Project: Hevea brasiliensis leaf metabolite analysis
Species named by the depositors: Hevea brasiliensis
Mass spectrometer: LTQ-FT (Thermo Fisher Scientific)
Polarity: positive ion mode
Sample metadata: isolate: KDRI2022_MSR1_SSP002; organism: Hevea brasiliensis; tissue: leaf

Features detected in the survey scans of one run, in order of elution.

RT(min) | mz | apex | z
26.91 | 561.194 | 2.5e5 | 1
26.93 | 561.187 | 4.1e4 | -
26.95 | 556.239 | 1.5e5 | 1
26.95 | 339.108 | 1.5e5 | 1
27.08 | 235.181 | 1.1e5 | -
27.08 | 377.042 | 3.7e4 | -
27.13 | 235.181 | 7.4e4 | 1
27.13 | 411.199 | 5.7e4 | 1
27.15 | 406.244 | 5.2e4 | 1
27.32 | 376.038 | 2.0e5 | 1
27.32 | 510.179 | 6.3e4 | 1
27.32 | 380.032 | 5.0e4 | -
27.34 | 556.238 | 1.2e5 | -
27.39 | 561.186 | 4.4e4 | -
27.41 | 561.194 | 2.3e5 | 1
27.41 | 556.239 | 1.2e5 | 1
27.46 | 380.032 | 5.0e4 | 1
27.46 | 621.216 | 4.0e4 | 1
27.48 | 563.210 | 7.7e4 | 1
27.48 | 616.260 | 3.6e4 | 1
27.53 | 235.181 | 9.9e4 | -
27.68 | 309.998 | 3.7e4 | -
27.70 | 365.084 | 5.3e4 | -
27.92 | 561.194 | 7.9e4 | 1
27.92 | 556.239 | 5.8e4 | 1
28.02 | 380.032 | 4.9e4 | 1
28.02 | 377.042 | 3.7e4 | -
28.04 | 627.156 | 4.4e4 | 1
28.09 | 235.181 | 7.8e4 | -
28.09 | 579.150 | 6.0e4 | 1
28.09 | 563.210 | 4.8e4 | 1
28.09 | 469.168 | 4.4e4 | 1
28.13 | 464.213 | 4.7e4 | 1
28.20 | 369.118 | 5.9e4 | 1
28.20 | 380.032 | 5.6e4 | -
28.29 | 409.183 | 7.1e4 | 1
28.34 | 409.184 | 1.7e5 | -
28.34 | 387.201 | 8.7e4 | -
28.34 | 308.001 | 5.5e4 | 1
28.34 | 609.272 | 4.0e4 | -
28.37 | 404.228 | 1.0e5 | 1
28.37 | 380.032 | 5.9e4 | -
28.37 | 377.042 | 3.7e4 | 1
28.46 | 309.998 | 5.3e4 | -
28.58 | 591.205 | 4.1e5 | 1
28.58 | 586.250 | 2.5e5 | 1
28.58 | 551.212 | 1.6e5 | 1
28.58 | 591.196 | 5.7e4 | -
28.58 | 653.176 | 3.5e4 | 1
28.62 | 376.038 | 2.1e5 | -
28.62 | 235.181 | 1.1e5 | 1
28.62 | 380.032 | 5.6e4 | 1
28.62 | 235.177 | 5.3e4 | 1
28.62 | 376.029 | 4.4e4 | -
28.62 | 422.239 | 3.8e4 | -
28.74 | 621.216 | 1.3e5 | 1
28.76 | 616.260 | 7.7e4 | 1
28.79 | 235.181 | 8.1e4 | -
28.84 | 380.032 | 4.1e4 | 1
28.98 | 235.179 | 5.1e4 | -
29.12 | 347.168 | 6.0e4 | -
29.12 | 380.032 | 5.3e4 | 1
29.12 | 308.001 | 3.9e4 | -
29.24 | 380.032 | 4.6e4 | -
29.26 | 235.181 | 1.1e5 | -
29.29 | 540.190 | 6.8e4 | 1
29.29 | 423.126 | 5.6e4 | 1
29.29 | 308.001 | 4.2e4 | -
29.31 | 235.181 | 7.6e4 | -
29.43 | 309.998 | 3.6e4 | -
29.53 | 308.001 | 5.2e4 | 1
29.61 | 610.285 | 1.2e5 | -
29.61 | 380.032 | 6.3e4 | 1
29.73 | 591.205 | 2.6e5 | 1
29.73 | 586.250 | 1.1e5 | 1
29.73 | 551.212 | 4.3e4 | 1
29.73 | 591.196 | 3.6e4 | 1
29.83 | 380.032 | 4.9e4 | -
29.85 | 621.216 | 3.7e4 | 1
29.95 | 380.032 | 4.9e4 | 1
29.97 | 377.042 | 3.6e4 | -
30.21 | 377.042 | 4.0e4 | -
30.29 | 633.157 | 4.8e4 | 1
30.29 | 305.578 | 4.3e4 | 2
30.29 | 465.103 | 3.6e4 | 1
30.31 | 611.161 | 2.7e6 | 1
30.31 | 633.143 | 7.7e5 | 1
30.31 | 611.137 | 5.1e5 | 1
30.31 | 630.135 | 2.7e5 | 2
30.31 | 1243.298 | 2.7e5 | 1
30.31 | 1221.316 | 1.7e5 | 1
30.31 | 633.116 | 1.4e5 | 1
30.31 | 612.155 | 1.4e5 | 1
30.31 | 305.581 | 1.1e5 | 2
30.31 | 935.213 | 1.1e5 | 2
30.31 | 345.571 | 1.0e5 | 2
30.31 | 305.574 | 8.5e4 | 2
30.31 | 380.032 | 5.4e4 | -
30.31 | 630.108 | 5.2e4 | 2
30.31 | 316.571 | 4.7e4 | -
